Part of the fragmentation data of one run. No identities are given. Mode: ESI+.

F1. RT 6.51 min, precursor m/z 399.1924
112.925 : 16
119.082 : 20
133.067 : 22
147.116 : 17
175.016 : 22
225.044 : 15
227.044 : 22
283.108 : 36
284.108 : 16
287.067 : 100
331.233 : 24
343.130 : 87
344.131 : 17
384.336 : 14

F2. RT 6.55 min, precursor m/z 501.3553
95.084 : 15
135.048 : 15
209.150 : 15
250.163 : 13
261.182 : 12
290.792 : 12
293.125 : 14
335.194 : 29
343.170 : 12
378.923 : 17
385.132 : 13
396.245 : 13
499.371 : 30
501.355 : 100

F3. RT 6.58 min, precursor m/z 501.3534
135.078 : 16
138.063 : 14
147.110 : 14
149.105 : 17
166.083 : 16
209.086 : 13
219.202 : 13
261.153 : 15
270.120 : 14
324.981 : 13
325.183 : 13
402.116 : 18
459.251 : 13
501.355 : 100

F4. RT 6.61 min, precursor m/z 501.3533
137.135 : 9
179.032 : 10
201.057 : 10
258.095 : 9
293.102 : 11
315.964 : 11
325.038 : 10
327.232 : 10
341.137 : 11
367.191 : 10
392.197 : 11
474.251 : 9
499.378 : 14
501.351 : 100

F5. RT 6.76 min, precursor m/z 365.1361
107.933 : 13
133.062 : 11
171.074 : 11
175.112 : 12
185.012 : 11
188.923 : 12
227.058 : 16
278.061 : 10
293.265 : 11
324.146 : 10
343.148 : 10
351.092 : 10
363.293 : 14
365.135 : 100

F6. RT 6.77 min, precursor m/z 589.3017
118.972 : 25
145.104 : 30
180.100 : 100
225.164 : 18
239.124 : 18
258.152 : 19
259.204 : 19
294.212 : 18
299.138 : 96
300.144 : 24
301.148 : 21
303.167 : 47
315.159 : 28
542.284 : 18

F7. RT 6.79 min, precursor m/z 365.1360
101.092 : 8
105.036 : 9
133.101 : 9
164.081 : 9
207.011 : 7
207.921 : 8
211.060 : 7
218.106 : 10
228.075 : 8
235.169 : 9
238.114 : 8
278.250 : 8
308.137 : 7
365.135 : 100

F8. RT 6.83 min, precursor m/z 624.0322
477.988 : 7
540.006 : 15
558.017 : 4
622.029 : 100

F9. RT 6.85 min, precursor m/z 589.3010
133.089 : 11
180.102 : 82
194.117 : 11
259.143 : 18
299.140 : 99
300.037 : 12
300.142 : 22
301.154 : 100
303.171 : 29
444.794 : 11
464.213 : 24
466.230 : 16
467.230 : 11
472.210 : 12

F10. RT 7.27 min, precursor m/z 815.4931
137.058 : 8
184.095 : 8
207.209 : 8
305.204 : 10
337.940 : 9
456.918 : 8
460.077 : 8
507.732 : 8
546.131 : 9
567.570 : 8
574.200 : 8
593.769 : 8
785.678 : 8
815.495 : 100

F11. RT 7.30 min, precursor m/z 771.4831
69.903 : 6
149.026 : 11
188.110 : 6
199.135 : 6
298.078 : 6
299.149 : 8
299.208 : 6
303.809 : 7
304.263 : 11
305.881 : 6
306.030 : 6
507.537 : 6
564.206 : 6
771.488 : 100

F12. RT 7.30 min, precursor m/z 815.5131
122.101 : 13
159.125 : 13
185.139 : 13
316.233 : 13
381.124 : 15
414.200 : 13
416.241 : 13
419.180 : 14
479.721 : 15
535.786 : 13
556.663 : 12
672.226 : 13
693.197 : 12
815.513 : 100

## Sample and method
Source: Homo sapiens
MS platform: maXis
Preparation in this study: C18 reversed-phase LC-MS/MS, positive polarity, maXis instrument.
This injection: material: stool; method: C18 LC-MS/MS, positive mode, maXis; clinical group: inflammatory bowel disease
Dataset: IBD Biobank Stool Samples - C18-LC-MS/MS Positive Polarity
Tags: Human, IBD, Stool
Repository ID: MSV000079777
